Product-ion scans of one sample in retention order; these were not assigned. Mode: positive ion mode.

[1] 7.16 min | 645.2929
strong (>30%): 295.110 494.228 522.228 581.238 582.232 583.253
medium (5-30%): 297.118 298.136 301.159 344.168 463.217 495.232 613.262 614.266

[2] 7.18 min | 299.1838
strong (>30%): 299.182
medium (5-30%): 140.913 167.142 175.073 193.086 193.105 197.108 213.002 223.107 239.234 241.241 257.247 280.186 281.185

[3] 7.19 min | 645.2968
strong (>30%): 253.094 281.105 309.120 463.207 494.226 495.243 521.218 522.222 581.235 582.240 613.266
medium (5-30%): 268.143 389.173 517.291

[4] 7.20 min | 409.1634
strong (>30%): 409.162
medium (5-30%): 294.906 361.930 375.997
weak (<5%): 125.005 173.120 251.076 256.998 279.214 280.110 282.921 304.091 323.231 334.178

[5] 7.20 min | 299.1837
strong (>30%): 299.182
medium (5-30%): 97.990 108.097 117.072 155.067 162.839 163.114 167.961 173.130 184.017 193.103 218.993 245.217 250.065

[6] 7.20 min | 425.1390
strong (>30%): 425.135
medium (5-30%): 174.134 191.183 247.075 256.982 292.171 327.035 338.115 348.799 383.751 388.110 409.305 409.349 413.478

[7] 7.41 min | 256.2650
strong (>30%): 256.263
medium (5-30%): 101.100 102.091 129.992 131.004 141.019 150.065 200.064 214.113 214.996 220.127 231.082 239.159 254.164

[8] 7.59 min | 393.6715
strong (>30%): 393.669
medium (5-30%): 117.067 164.957 202.957 226.075 238.105 253.932 279.115 288.046 297.128 310.100 339.008 348.997 352.033

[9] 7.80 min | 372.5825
strong (>30%): 120.077 243.934 289.930 315.086 324.055 330.995 337.018 337.069 337.662 339.071 346.075 348.008 349.007 352.019

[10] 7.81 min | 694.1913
strong (>30%): 616.174 617.180
medium (5-30%): 229.126 557.163 558.179 586.133 614.170 618.189 646.612 657.208 661.632 664.230 670.140 692.132

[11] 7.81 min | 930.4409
strong (>30%): 616.177 617.179
medium (5-30%): 397.148 558.145 597.165 605.604 614.154 614.188 615.058 618.176 618.513 634.190 816.825 877.640

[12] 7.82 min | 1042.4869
strong (>30%): 616.177 617.180
medium (5-30%): 614.182 615.183 618.178 1042.481
weak (<5%): 557.152 587.565 605.883 619.176 657.175 683.104 962.320 1012.672

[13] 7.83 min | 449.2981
strong (>30%): 449.297
medium (5-30%): 116.053 130.053 151.046 169.056 173.096 240.056 281.090 404.203 406.656 407.284 411.171 423.932 447.252

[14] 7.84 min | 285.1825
strong (>30%): 285.182
medium (5-30%): 141.076 175.026 188.911 197.083 197.131 198.015 206.900 224.984 245.856 256.052 262.931 271.199 283.286

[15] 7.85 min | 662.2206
strong (>30%): 617.177 618.181
medium (5-30%): 557.166 558.166 559.165 560.175 616.177 619.183 620.191 660.217 662.213
weak (<5%): 303.047 545.162 603.207

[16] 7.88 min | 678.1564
strong (>30%): 616.175 617.176
medium (5-30%): 406.018 496.520 519.146 557.163 558.159 559.171 618.183 624.143 633.185 635.160 654.168 661.232

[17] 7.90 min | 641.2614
strong (>30%): 201.020 211.121 237.095 281.101 313.116 314.133 323.101 355.133 401.148 557.146 616.176 617.186 627.259 641.260

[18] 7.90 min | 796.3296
strong (>30%): 616.177 617.176
medium (5-30%): 316.168 404.896 427.101 475.232 516.879 606.362 618.177 619.161 619.196 673.139 743.932 793.542

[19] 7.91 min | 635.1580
strong (>30%): 616.176 617.183 635.151
medium (5-30%): 334.087 473.554 517.341 528.678 556.636 557.151 594.194 602.525 610.122 613.918 618.168

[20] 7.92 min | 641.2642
strong (>30%): 160.043 274.878 284.057 295.117 297.124 312.146 341.108 373.212 432.187 450.211 612.720 617.177 639.162 641.261

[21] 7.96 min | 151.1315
strong (>30%): 135.104
medium (5-30%): 117.069 120.080 134.096 136.109 151.130
weak (<5%): 91.055 94.071 103.056 106.067 107.071 115.054 121.085 148.974

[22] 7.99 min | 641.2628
strong (>30%): 269.131 355.126 581.248 616.180 625.277 641.255
medium (5-30%): 286.124 291.977 344.963 387.161 409.039 414.199 478.078 629.294

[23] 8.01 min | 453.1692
strong (>30%): 453.167
medium (5-30%): 147.078 173.078 255.170 274.084 282.031 295.182 296.216 341.229 342.230 346.073 351.178 364.946 450.786

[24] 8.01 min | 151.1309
strong (>30%): 135.104
medium (5-30%): 120.080 134.096 136.107 151.131
weak (<5%): 105.060 106.064 108.082 122.092 132.002

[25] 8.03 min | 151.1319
strong (>30%): 134.097 135.104
medium (5-30%): 120.082 136.108 151.130
weak (<5%): 88.014 92.091 103.053 106.065 122.094 128.984 137.111 147.968 148.110

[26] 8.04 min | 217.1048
strong (>30%): 217.104
medium (5-30%): 104.927 146.996 154.948 167.116 168.095 175.988 179.000 193.000 211.124 213.098

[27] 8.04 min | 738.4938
strong (>30%): 437.194 438.196
medium (5-30%): 229.973 270.913 432.961 439.200 449.085 460.168 544.973 614.156 615.843 617.854 644.010 655.104

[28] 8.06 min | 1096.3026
strong (>30%): 616.175 617.174
medium (5-30%): 360.104 361.109 457.921 618.182 656.201 750.558 764.355 1034.268 1076.047 1096.311
weak (<5%): 634.167 757.882

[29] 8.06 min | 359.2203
strong (>30%): 359.218
medium (5-30%): 145.063 203.917 231.173 256.262 285.212 303.151 332.079 339.067 343.099 346.078 349.116 353.323 357.288

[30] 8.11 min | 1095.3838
strong (>30%): 616.173 617.180
medium (5-30%): 173.080 217.085 360.104 361.109 428.229 436.983 614.172 618.176 663.111 765.103 786.862 960.357

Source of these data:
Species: Streptococcus sobrinus
Acquired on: maXis
Material: biofilm extract
Data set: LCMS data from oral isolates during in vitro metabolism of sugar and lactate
